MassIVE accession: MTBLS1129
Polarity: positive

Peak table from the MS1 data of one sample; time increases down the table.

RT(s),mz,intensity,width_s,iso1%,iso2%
462,745.483,7.3e3,3,-,-
462,744.563,7.0e3,4,-,-
462,189.164,6.9e3,3,-,-
462,175.147,6.9e3,3,-,-
462,724.519,6.7e3,15,-,-
462,836.609,6.6e3,3,-,-
462,870.528,6.1e3,3,-,-
462,335.162,5.5e3,4,-,-
462,193.159,5.4e3,3,-,-
462,303.217,5.4e3,3,27,-
462,900.568,5.3e3,3,39,-
462,816.583,5.0e3,3,33,-
462,147.117,5.0e3,3,-,-
462,163.148,4.7e3,3,-,-
462,792.579,4.5e3,2,-,-
462,941.611,4.5e3,3,56,48
462,179.143,4.5e3,3,-,-
462,824.538,4.5e3,3,-,-
462,628.538,4.2e3,42,53,-
462,483.281,4.1e3,3,-,-
462,614.452,3.9e3,3,-,-
462,461.303,3.9e3,9,-,-
462,439.319,3.8e3,11,-,-
462,133.101,3.8e3,2,-,-
462,588.434,3.4e3,3,42,-
462,135.117,3.2e3,3,-,-
462,818.597,3.2e3,3,-,-
462,334.165,3.2e3,4,-,-
462,858.595,3.1e3,3,-,-
462,165.128,3.0e3,3,-,-
462,844.524,2.7e3,5,-,-
462,616.465,2.5e3,2,-,-
462,105.070,2.5e3,3,-,-
462,749.520,2.5e3,3,-,-
462,91.055,2.4e3,2,-,-
462,601.517,2.4e3,13,-,-
462,718.577,2.4e3,3,-,-
462,723.505,9.0e3,5,-,-
462,301.076,8.9e3,15,19,-
462,341.162,6.5e3,4,-,-
462,822.529,6.4e3,3,29,-
462,406.264,5.5e3,35,-,-
462,824.550,4.8e3,4,-,-
462,922.555,4.4e3,3,45,-
462,413.266,1.4e4,16,23,-
462,798.542,5.5e3,3,-,-
462,962.697,3.3e3,3,-,-
462,765.535,5.2e3,3,-,-
462,457.349,4.5e3,3,-,-
462,492.844,3.4e3,3,-,-
462,967.651,3.2e3,3,45,-
463,379.283,6.9e3,3,-,-
463,490.367,6.4e3,5,55,-
463,425.282,4.1e3,3,-,-
463,597.341,2.4e3,33,-,-
463,247.241,9.3e3,3,-,-
463,441.253,6.9e3,3,21,-
463,282.281,5.6e3,3,-,-
463,421.233,2.6e3,12,-,-
463,495.321,2.3e3,14,-,-
463,713.444,5.5e3,29,-,-
463,918.670,3.7e3,3,46,-
463,559.382,2.9e3,6,-,-
463,166.104,2.4e3,4,-,-
464,429.298,1.6e4,3,22,-
464,407.316,1.2e4,3,24,-
464,308.294,1.2e4,3,22,-
464,716.552,9.4e3,3,47,29
464,363.266,5.4e3,2,47,-
464,468.354,5.0e3,3,39,-
464,721.504,4.7e3,3,-,-
464,923.626,3.5e3,3,-,-
464,470.830,3.4e3,3,-,-
464,291.265,2.3e3,2,-,-
464,649.468,6.6e3,3,-,-
464,498.453,4.5e3,3,24,-
464,471.333,4.1e3,52,-,-
464,909.544,2.9e3,55,48,-
464,235.131,2.9e3,3,-,-
464,764.534,2.8e3,3,-,-
464,350.259,1.1e4,2,40,-
464,185.117,9.3e3,6,12,-
464,205.633,6.7e3,3,28,-
464,270.282,4.1e3,2,-,-
464,689.424,3.6e3,2,36,-
464,536.406,2.9e3,3,-,-
464,355.280,2.7e3,3,-,-
464,432.231,2.3e3,3,-,-
465,399.258,6.2e3,3,-,-
465,879.598,4.2e3,3,43,-
465,133.064,3.1e3,50,-,-
465,336.223,2.9e3,3,-,-
465,342.269,2.5e3,2,-,-
465,874.650,5.2e3,2,39,-
465,679.484,4.6e3,8,62,-
465,220.026,2.6e3,6,-,-
465,672.525,1.1e4,3,31,-
465,874.639,5.2e3,3,48,-
465,218.151,3.7e3,51,-,-
465,719.575,2.3e3,9,-,-
466,678.504,5.9e3,23,-,-
466,657.467,5.0e3,4,74,-
466,659.938,2.7e3,3,76,-
466,835.590,4.3e3,4,-,-
466,659.946,2.6e3,5,78,-
467,635.453,6.8e3,5,64,-
467,831.620,2.6e3,3,-,-
467,628.501,1.1e4,3,31,-
467,125.083,8.1e3,7,-,-
467,633.454,4.2e3,2,46,-
467,637.931,3.8e3,5,-,-
467,166.107,3.6e3,7,-,-
467,516.383,2.7e3,7,-,-
468,427.303,5.8e3,33,-,-
468,460.273,2.3e3,6,-,-
468,210.127,5.9e3,3,18,-
468,383.205,3.8e3,5,-,-
468,400.304,3.5e3,100,-,-
468,613.440,7.1e3,5,68,-
468,217.107,6.3e3,4,-,-
468,615.918,4.0e3,5,67,-
468,791.549,3.8e3,4,-,-
468,584.473,1.3e4,3,29,-
468,552.403,1.0e4,3,27,-
468,574.382,5.8e3,5,-,-
468,589.427,5.1e3,3,44,-
468,256.266,2.7e3,4,-,-
469,591.426,8.1e3,5,63,-
469,746.570,5.3e3,8,-,-
469,593.905,4.4e3,4,60,-
469,742.558,8.3e3,3,64,-
469,375.226,6.6e3,3,-,-
469,331.262,3.5e3,2,-,-
469,540.448,1.4e4,3,26,-
469,481.209,5.9e3,2,28,31
469,100.957,5.1e3,23,-,-
469,721.408,3.0e3,3,-,-
469,218.641,2.6e3,3,-,-
469,747.517,2.5e3,1,-,-
470,376.275,1.1e4,2,42,-
470,545.403,8.2e3,3,-,-
470,425.276,6.3e3,2,32,-
470,362.236,5.3e3,6,-,-
470,481.203,5.0e3,3,32,36
470,227.627,3.5e3,3,-,-
470,385.261,3.4e3,2,45,-
470,554.423,2.3e3,2,71,-
470,91.505,1.1e4,23,-,-
470,603.531,5.6e3,6,-,-
470,571.891,4.3e3,5,27,-
470,415.216,2.5e3,2,-,-
470,569.413,6.5e3,5,80,-
470,199.188,6.0e3,123,-,-
470,401.243,3.9e3,3,-,-
470,765.545,3.2e3,3,-,-
471,496.420,1.2e4,3,-,-
471,698.538,7.4e3,4,-,-
471,270.279,3.2e3,7,-,-
471,501.376,1.6e4,3,24,-
471,165.990,7.8e3,79,-,-
471,547.401,6.9e3,10,58,-
471,578.417,6.4e3,5,21,-
471,167.986,3.2e3,17,-,-
471,657.462,3.2e3,4,-,-
471,345.211,8.3e3,3,-,-
471,289.250,7.8e3,3,20,-
471,419.217,6.6e3,3,24,-
471,366.186,4.1e3,3,-,-
471,549.879,4.1e3,9,55,-
471,487.201,3.7e3,4,-,-
471,600.399,2.9e3,3,43,-
471,439.320,2.6e3,4,-,-
472,538.483,8.6e3,3,29,-
472,100.511,4.2e3,22,-,-
472,659.470,3.5e3,3,-,-
472,69.994,2.9e3,22,-,-
472,248.055,2.7e3,22,-,-
472,367.181,2.3e3,3,-,-
472,452.396,8.9e3,3,24,-
472,654.516,6.5e3,3,36,-
472,435.368,6.4e3,3,-,-
472,270.282,3.3e3,4,-,-
472,371.101,9.3e3,2,29,21
472,461.298,3.1e3,11,-,-
473,559.130,2.0e4,3,42,-
473,391.340,1.8e4,3,-,-
473,355.069,6.9e3,3,38,-
473,527.864,4.6e3,10,50,-
473,764.544,3.3e3,18,-,-
473,408.368,3.0e3,3,-,-
473,525.386,5.6e3,8,73,-
473,615.443,3.4e3,3,-,-
473,438.506,2.7e3,4,-,-
473,197.172,1.6e4,96,-,-
473,325.271,1.4e4,3,16,-
473,610.488,7.2e3,3,29,-
473,436.401,3.4e3,3,-,-
473,347.317,8.5e3,3,25,-
473,334.309,7.8e3,3,21,-
473,484.470,4.7e3,3,34,-
